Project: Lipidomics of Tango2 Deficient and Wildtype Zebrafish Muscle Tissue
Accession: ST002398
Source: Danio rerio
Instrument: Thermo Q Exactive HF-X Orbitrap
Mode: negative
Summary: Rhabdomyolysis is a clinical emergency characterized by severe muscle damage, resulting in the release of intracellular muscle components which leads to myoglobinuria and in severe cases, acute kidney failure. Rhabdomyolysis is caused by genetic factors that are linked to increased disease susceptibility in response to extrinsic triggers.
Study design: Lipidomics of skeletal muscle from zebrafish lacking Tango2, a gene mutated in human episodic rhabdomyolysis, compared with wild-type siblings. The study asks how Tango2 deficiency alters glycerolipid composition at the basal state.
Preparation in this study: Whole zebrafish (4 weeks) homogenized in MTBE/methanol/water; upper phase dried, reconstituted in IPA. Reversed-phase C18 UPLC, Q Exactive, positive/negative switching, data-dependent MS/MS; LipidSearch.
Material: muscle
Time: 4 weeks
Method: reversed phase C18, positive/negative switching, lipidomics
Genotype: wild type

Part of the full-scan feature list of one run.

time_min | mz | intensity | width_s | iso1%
8.90 | 1641.0794 | 2.2e6 | 7 | 64
8.90 | 734.4781 | 1.9e6 | 8 | 51
8.90 | 1646.0873 | 7.1e5 | 10 | -
8.93 | 1654.1117 | 2.6e6 | 9 | 142
8.93 | 593.1241 | 2.4e6 | 7 | 47
8.93 | 892.5776 | 2.3e6 | 12 | 61
8.93 | 1666.0943 | 2.3e6 | 8 | 79
8.93 | 1566.0652 | 2.2e6 | 9 | -
8.93 | 1552.0623 | 1.4e6 | 7 | 103
8.93 | 1569.0726 | 1.0e6 | 8 | -
8.93 | 1490.0299 | 1.0e6 | 10 | 93
8.93 | 1564.0459 | 9.5e5 | 15 | 136
8.93 | 832.5543 | 9.1e5 | 16 | 46
8.93 | 635.5642 | 7.2e5 | 21 | -
8.93 | 1620.0794 | 5.3e5 | 10 | -
8.93 | 275.2021 | 4.4e5 | 8 | -
8.93 | 895.1377 | 4.1e5 | 9 | -
8.93 | 560.0420 | 3.3e5 | 14 | -
8.95 | 1578.0780 | 2.3e6 | 8 | 109
8.95 | 551.5061 | 1.2e6 | 9 | -
8.95 | 630.4792 | 7.7e5 | 12 | -
8.95 | 231.0639 | 6.4e5 | 24 | -
8.95 | 681.0461 | 6.1e5 | 28 | -
8.95 | 245.0795 | 2.6e5 | 16 | -
8.97 | 1616.0775 | 2.3e6 | 9 | 110
8.97 | 854.5584 | 2.1e6 | 9 | 61
8.97 | 688.4940 | 1.4e6 | 14 | 41
8.97 | 1517.0505 | 8.4e5 | 9 | -
8.97 | 841.5380 | 7.8e5 | 9 | -
8.97 | 794.5407 | 7.2e5 | 5 | -
8.97 | 904.5183 | 6.7e5 | 11 | 80
8.97 | 236.9958 | 4.8e5 | 30 | -
8.97 | 819.0804 | 4.5e5 | 59 | -
8.97 | 535.7937 | 3.3e5 | 13 | -
8.99 | 1604.0916 | 2.4e6 | 10 | 110
8.99 | 748.5203 | 1.8e6 | 10 | 58
8.99 | 844.5547 | 1.0e6 | 9 | -
8.99 | 828.5231 | 8.5e5 | 9 | 77
8.99 | 686.5241 | 7.9e5 | 10 | -
8.99 | 920.1673 | 6.0e5 | 39 | -
